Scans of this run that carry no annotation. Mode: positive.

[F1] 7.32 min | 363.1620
strong (>30%): 331.139 363.166
medium (5-30%): 58.963 101.080 169.008 233.071 272.932 277.096 294.944 345.153

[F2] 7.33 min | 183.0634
strong (>30%): 133.026 136.930
medium (5-30%): 51.939 67.054 103.012 138.909 140.943 150.960 150.993 158.972

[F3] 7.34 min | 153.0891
strong (>30%): 88.954 90.994 93.073 105.010 116.931 116.944 120.951
medium (5-30%): 91.001 91.959 104.955

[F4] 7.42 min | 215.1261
strong (>30%): 84.960 113.098 136.931 140.917 215.126
medium (5-30%): 108.998 111.013 164.961 169.054 197.048

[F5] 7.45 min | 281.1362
strong (>30%): 216.939 223.101 230.958 281.134
medium (5-30%): 100.971 210.857 212.950 223.059 226.956 231.953

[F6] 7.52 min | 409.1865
strong (>30%): 155.069 345.150 377.179
medium (5-30%): 125.020 201.073 277.097 289.124 317.120 363.380 391.192

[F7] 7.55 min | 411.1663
strong (>30%): 145.017 189.043 233.071 277.095 365.149 393.152
medium (5-30%): 98.975 100.989 282.886 321.128

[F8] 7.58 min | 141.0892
strong (>30%): 76.929 122.914
medium (5-30%): 76.996 79.014 82.942 94.960 95.005 98.960 109.022 135.014

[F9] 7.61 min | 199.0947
strong (>30%): 84.960 148.949 166.962 181.013 199.093
medium (5-30%): 88.978 105.008 137.027 144.961 157.896

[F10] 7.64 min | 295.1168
strong (>30%): 295.116
medium (5-30%): 73.026 167.115 205.891 207.100 230.953 231.205 236.866 244.972 250.945

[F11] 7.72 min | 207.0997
strong (>30%): 84.959 99.021 140.898 142.960 163.881 174.968 207.103
medium (5-30%): 58.067 124.991 188.973

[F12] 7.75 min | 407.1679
strong (>30%): 277.095 321.122 375.163
medium (5-30%): 86.096 145.018 189.043 215.060 233.069 267.050 287.077

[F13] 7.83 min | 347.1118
strong (>30%): 347.109
medium (5-30%): 80.947 169.012 238.928 271.871 282.801 292.917
weak (<5%): 116.070 207.027 268.917

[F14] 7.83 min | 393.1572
strong (>30%): 347.169 393.154
medium (5-30%): 201.074 229.071 233.074 277.100 303.102 338.848 361.182 375.158

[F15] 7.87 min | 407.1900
strong (>30%): 375.163 407.189
medium (5-30%): 189.041 305.175 321.123
weak (<5%): 259.109 264.910 273.099 277.096 376.171

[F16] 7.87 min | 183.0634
strong (>30%): 72.078 77.942 84.957 118.984 133.024 136.931 147.042 150.949 183.061
medium (5-30%): 124.963

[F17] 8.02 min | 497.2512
strong (>30%): 497.257
medium (5-30%): 257.136 365.148 379.137 437.237 465.230 479.194 479.246
weak (<5%): 277.096 460.789

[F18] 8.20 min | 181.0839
strong (>30%): 84.960
medium (5-30%): 61.039 70.979 93.012 116.976 121.009 134.943 139.931 150.965 174.878

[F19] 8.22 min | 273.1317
strong (>30%): 241.104 273.131
medium (5-30%): 164.892 174.865 186.129 190.942 194.931 214.954 226.897 238.011

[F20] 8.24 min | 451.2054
strong (>30%): 277.095 365.152 375.162 419.190
medium (5-30%): 233.069 283.911 287.075 321.122 361.783 373.800

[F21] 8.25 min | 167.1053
strong (>30%): 55.052 58.942 81.069 84.960 88.954 102.997 104.949 105.009 120.955 138.964

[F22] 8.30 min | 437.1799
strong (>30%): 437.183
medium (5-30%): 391.196
weak (<5%): 84.959 214.077 217.117 227.089 251.129 405.211 409.178 419.194

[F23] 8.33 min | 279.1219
strong (>30%): 279.120
medium (5-30%): 84.959 186.944 206.985 214.866 214.943 232.974 233.114 242.937 260.970

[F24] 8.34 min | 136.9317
strong (>30%): 119.008 136.933
medium (5-30%): 89.001 106.938 108.991 118.921
weak (<5%): 86.954 103.946 112.078

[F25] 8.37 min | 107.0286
strong (>30%): 107.029
medium (5-30%): 74.930 77.016 97.960
weak (<5%): 59.004 75.003 84.960 88.952 100.973

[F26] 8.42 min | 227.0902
strong (>30%): 84.957 177.032 180.939 194.934 227.088
medium (5-30%): 89.059 100.111 183.073 191.001 191.064

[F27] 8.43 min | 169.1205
strong (>30%): 88.997 96.002 118.920 119.008 136.932 169.119
medium (5-30%): 90.969 133.025 137.007 138.981

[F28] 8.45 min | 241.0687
strong (>30%): 84.960 107.051 111.079 127.001 176.906 195.103 201.095 208.987 218.094 223.053

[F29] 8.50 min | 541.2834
strong (>30%): 541.282
medium (5-30%): 495.214 531.263 536.462
weak (<5%): 478.507 485.776 495.509 508.848 523.271 532.306

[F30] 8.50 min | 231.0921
strong (>30%): 84.960
medium (5-30%): 114.014 124.942 150.967 155.016 166.960 180.972 181.012 198.939 213.080

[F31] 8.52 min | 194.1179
strong (>30%): 84.960 107.049 135.042 144.910 148.984 176.145 194.115
medium (5-30%): 58.066 116.984 131.010

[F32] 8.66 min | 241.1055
strong (>30%): 71.050 84.960 152.057 164.875 180.983 241.105
medium (5-30%): 146.961 153.023 222.881 222.977

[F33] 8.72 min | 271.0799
strong (>30%): 137.061 152.055 179.030 189.042 205.094 221.891 224.914 225.068 227.105 249.120

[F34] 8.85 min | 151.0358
strong (>30%): 118.987 151.036
medium (5-30%): 57.034 86.958 88.950 114.986 119.008 123.014 129.036 133.028

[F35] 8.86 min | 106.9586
strong (>30%): 59.007 74.931 75.001 89.018
medium (5-30%): 60.987 62.982 77.016 78.983 88.952 88.962

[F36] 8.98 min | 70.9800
strong (>30%): 53.037 70.981

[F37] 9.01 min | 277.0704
strong (>30%): 84.960 102.054 134.938 136.931 140.983 189.057 198.915 213.062 226.907 245.108

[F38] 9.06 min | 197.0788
strong (>30%): 56.966 120.970 146.961 150.945 164.961
medium (5-30%): 86.954 105.069 132.898 139.069 146.923

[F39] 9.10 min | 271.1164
strong (>30%): 271.114
medium (5-30%): 98.062 135.014 138.032 177.160 192.938 192.998 193.127 195.892 219.932

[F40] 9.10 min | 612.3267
strong (>30%): 612.326
medium (5-30%): 609.742
weak (<5%): 571.859 594.049 599.031 605.371 608.043 608.152 608.503 610.217

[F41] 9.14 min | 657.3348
strong (>30%): 657.329
medium (5-30%): 79.055 81.068 83.050 97.064 105.072 121.064 172.103 481.808 595.315

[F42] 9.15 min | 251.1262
strong (>30%): 84.960 92.977 111.043 123.074 133.013 137.044 177.041 189.943 232.952 251.124

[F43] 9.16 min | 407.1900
strong (>30%): 377.177 405.173 407.191
medium (5-30%): 86.095 181.065 289.121 317.162 328.949 331.168 375.194

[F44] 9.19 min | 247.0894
strong (>30%): 84.962 124.989 129.023 196.984 228.999 247.093
medium (5-30%): 136.930 140.915 173.050 175.028

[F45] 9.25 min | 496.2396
strong (>30%): 465.231
medium (5-30%): 70.065 83.049 86.098 101.062 169.081 243.121 399.825 450.236 496.235

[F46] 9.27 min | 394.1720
strong (>30%): 140.080 200.103 213.107 227.127 243.127 260.118 299.345 311.121 331.837 332.836

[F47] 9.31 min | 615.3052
strong (>30%): 599.117 599.448 606.123 607.125 607.673 611.906 612.885 613.482 613.530 613.781

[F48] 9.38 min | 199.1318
strong (>30%): 55.055 199.131
medium (5-30%): 74.928 84.959 102.940 109.035 109.104 120.953 122.948 137.035

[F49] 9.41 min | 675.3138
strong (>30%): 675.314
medium (5-30%): 629.307 657.817 670.616 672.403 672.529 672.924 672.954 673.624 673.779

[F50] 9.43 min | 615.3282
strong (>30%): 541.254 597.311
medium (5-30%): 361.183
weak (<5%): 79.055 93.071 119.087 123.042 169.100 257.133 598.317

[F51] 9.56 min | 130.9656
strong (>30%): 84.960 130.965
medium (5-30%): 86.952 98.985 111.944 113.977
weak (<5%): 54.944 86.970 98.935

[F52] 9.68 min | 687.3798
strong (>30%): 687.378
weak (<5%): 399.911 512.800 550.520 672.608 680.045 680.201 683.036 683.417 684.402

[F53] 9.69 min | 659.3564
strong (>30%): 585.281 641.339
medium (5-30%): 79.053 97.065 123.081 185.107 552.085
weak (<5%): 131.082 149.097 149.129

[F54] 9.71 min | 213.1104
strong (>30%): 75.046 84.959 123.049 163.018 213.113
medium (5-30%): 115.056 116.980 137.085 162.937 210.145

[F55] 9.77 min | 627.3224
strong (>30%): 627.323
medium (5-30%): 623.489 625.223
weak (<5%): 601.166 621.612 622.684 622.819 624.098 624.496 625.568

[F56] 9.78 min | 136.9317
strong (>30%): 136.932
medium (5-30%): 88.975 96.937 109.103 118.921 119.010
weak (<5%): 61.039 86.966 90.949 104.994

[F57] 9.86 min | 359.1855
strong (>30%): 359.185
medium (5-30%): 351.202
weak (<5%): 297.166 326.908 351.699

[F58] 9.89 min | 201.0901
strong (>30%): 55.057 68.983 136.932 158.098
medium (5-30%): 85.000 111.014 113.029 122.954 157.053 168.955

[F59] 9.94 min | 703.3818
strong (>30%): 685.364
medium (5-30%): 105.070 195.121 277.177 285.175 381.226 553.330 629.310 639.355
weak (<5%): 537.303

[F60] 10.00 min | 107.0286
strong (>30%): 107.028
medium (5-30%): 74.929 77.016 89.061
weak (<5%): 78.959 88.963 90.017 93.008 105.014

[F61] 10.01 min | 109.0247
strong (>30%): 79.014 109.024
medium (5-30%): 89.017 92.982
weak (<5%): 67.056 76.930 79.050 81.097

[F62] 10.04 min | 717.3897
strong (>30%): 717.389
medium (5-30%): 79.055 81.033 83.050 97.065 125.058 213.127 267.163 375.197 669.345

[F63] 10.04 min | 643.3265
strong (>30%): 643.323
medium (5-30%): 328.167 637.347 639.070 639.500 639.678 640.116 640.194 640.838 641.765

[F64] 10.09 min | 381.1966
strong (>30%): 381.198
medium (5-30%): 373.214
weak (<5%): 133.085 336.179 337.186 345.006 348.842 362.938 375.967

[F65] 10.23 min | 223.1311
strong (>30%): 183.922 191.105 223.133
medium (5-30%): 61.040 84.959 85.062 95.034 142.981 187.974 190.940

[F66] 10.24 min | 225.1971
strong (>30%): 84.960 164.041 178.949 181.944 193.083 197.063 225.197
medium (5-30%): 160.936 188.941 193.111

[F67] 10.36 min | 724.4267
strong (>30%): 724.434
medium (5-30%): 722.920
weak (<5%): 717.983 719.810 720.868 721.341 721.472 721.566 721.973 722.655

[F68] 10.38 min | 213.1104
strong (>30%): 55.056 84.958 134.940 180.878 198.967 213.112
medium (5-30%): 121.097 151.003 162.935 195.008

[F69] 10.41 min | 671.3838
strong (>30%): 671.387
medium (5-30%): 665.550 668.738 668.865 669.503
weak (<5%): 645.849 653.981 661.075 666.195 669.446

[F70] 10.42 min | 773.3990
strong (>30%): 773.399
medium (5-30%): 81.035 83.049 93.072 95.048 107.049 123.079 125.060 153.092 225.131

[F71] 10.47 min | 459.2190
strong (>30%): 233.071 414.204 436.216 436.719
medium (5-30%): 145.017 189.045 370.172 392.192 414.702
weak (<5%): 277.094

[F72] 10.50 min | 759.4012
strong (>30%): 759.401
medium (5-30%): 757.690
weak (<5%): 729.013 753.288 754.909 756.257 756.630 756.777 757.277 757.833

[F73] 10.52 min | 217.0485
strong (>30%): 84.937 127.000 138.986 149.928 156.885 159.029 175.015 180.970 184.960 217.048

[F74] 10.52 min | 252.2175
strong (>30%): 84.962 144.938 192.073 223.949 240.071
medium (5-30%): 55.051 157.073 174.952 188.913 202.954

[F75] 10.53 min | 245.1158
strong (>30%): 56.964 69.068 107.050 113.026 180.953 194.931 195.067 209.050 213.075
medium (5-30%): 201.077

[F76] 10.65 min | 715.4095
strong (>30%): 715.411
medium (5-30%): 704.523 704.676 708.389 710.677 710.877 711.777 712.850 712.990 713.902

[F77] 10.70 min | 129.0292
strong (>30%): 56.943 97.004
medium (5-30%): 62.979 68.982 76.997 83.008 84.960 96.937 109.025
weak (<5%): 71.086

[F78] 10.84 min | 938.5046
strong (>30%): 938.504
medium (5-30%): 936.089
weak (<5%): 237.145 906.145 919.057 934.509 935.793 936.010 936.211 936.462

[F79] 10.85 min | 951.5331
strong (>30%): 951.534
medium (5-30%): 949.866
weak (<5%): 832.280 846.439 891.301 908.134 933.512 935.080 947.376 949.357

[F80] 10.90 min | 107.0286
strong (>30%): 107.029
medium (5-30%): 74.932 77.017
weak (<5%): 84.956 105.009

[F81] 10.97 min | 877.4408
strong (>30%): 877.442
medium (5-30%): 832.367 868.615 870.103 873.398 874.506 874.560 874.995 875.667 875.939

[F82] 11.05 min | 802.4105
strong (>30%): 802.414
medium (5-30%): 795.380 798.787 800.350 800.839
weak (<5%): 798.728 798.888 799.040 799.859 800.544

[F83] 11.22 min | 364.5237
strong (>30%): 67.015 89.059 350.680
medium (5-30%): 133.089 135.114 152.060 204.099 277.093 321.125 349.844

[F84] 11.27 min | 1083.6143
strong (>30%): 1083.614
weak (<5%): 893.529 918.713 1061.004 1077.163 1077.650 1077.990 1081.618 1081.901 1082.106

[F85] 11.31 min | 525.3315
strong (>30%): 525.331
medium (5-30%): 155.094 177.115 221.138 516.317 517.298
weak (<5%): 133.086 209.107 494.306 503.313

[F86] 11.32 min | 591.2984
strong (>30%): 568.295 568.798
medium (5-30%): 233.072 277.097 546.285
weak (<5%): 189.045 471.237 480.237 524.267 546.786

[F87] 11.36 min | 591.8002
strong (>30%): 568.295 568.797
medium (5-30%): 233.070 277.097 546.281 546.780 569.297
weak (<5%): 189.043 321.122 524.772

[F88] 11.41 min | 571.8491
strong (>30%): 89.060 133.087 144.078 177.113 188.103 232.132 276.158

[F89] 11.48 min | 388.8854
strong (>30%): 388.884
weak (<5%): 67.014 89.060 133.086 166.092 221.133 235.795 243.155 276.158

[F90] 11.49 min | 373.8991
strong (>30%): 373.899
medium (5-30%): 177.113 221.139 243.151
weak (<5%): 133.086 155.099 175.098 199.126 223.149 265.167

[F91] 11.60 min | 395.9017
strong (>30%): 395.901
weak (<5%): 133.087 166.088 177.112 210.121 221.138 243.152 257.814 276.166 370.225

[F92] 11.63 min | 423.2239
strong (>30%): 423.227
weak (<5%): 67.015 89.059 133.087 177.111 233.068 262.125 277.094 284.141 408.882

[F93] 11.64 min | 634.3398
strong (>30%): 634.339
medium (5-30%): 604.368
weak (<5%): 595.298 597.877 604.087 604.869 612.320 624.069 631.249 631.729

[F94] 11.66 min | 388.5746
strong (>30%): 133.086 199.123 221.142 243.153
medium (5-30%): 87.045 155.104 177.112 244.070 244.145 265.160

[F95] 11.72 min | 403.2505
strong (>30%): 403.251
medium (5-30%): 221.140 243.153
weak (<5%): 89.060 133.085 177.112 199.127 265.166 266.167 287.179

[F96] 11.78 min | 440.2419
strong (>30%): 440.244
weak (<5%): 212.090 309.192 399.041

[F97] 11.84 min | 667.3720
strong (>30%): 667.371
weak (<5%): 234.118 253.130 276.152 467.480 637.745 637.871 650.251 659.379 661.946

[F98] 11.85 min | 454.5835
strong (>30%): 166.090 199.092 242.145 287.150 288.172 381.678 439.931 447.249 447.910
medium (5-30%): 345.185

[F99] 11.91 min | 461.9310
strong (>30%): 461.930
weak (<5%): 89.059 132.054 133.086 166.091 210.116 232.133 255.144 265.133 437.232

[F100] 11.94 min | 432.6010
strong (>30%): 89.062 177.112 199.127 221.138 265.169
medium (5-30%): 133.087 146.095 155.098 243.150 309.694

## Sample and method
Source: Mus musculus
Instrument: 6545 Q-TOF LC/MS
Sample: health: ARDS (acute respiratory distress syndrome); extract: chloroform-methanol-water (1:3:1); material: bronchoalveolar lavage fluid; treatment: IL-4 engineered extracellular vesicles; latitude and longitude as deposited: 40.00 N, 83.02 W
Data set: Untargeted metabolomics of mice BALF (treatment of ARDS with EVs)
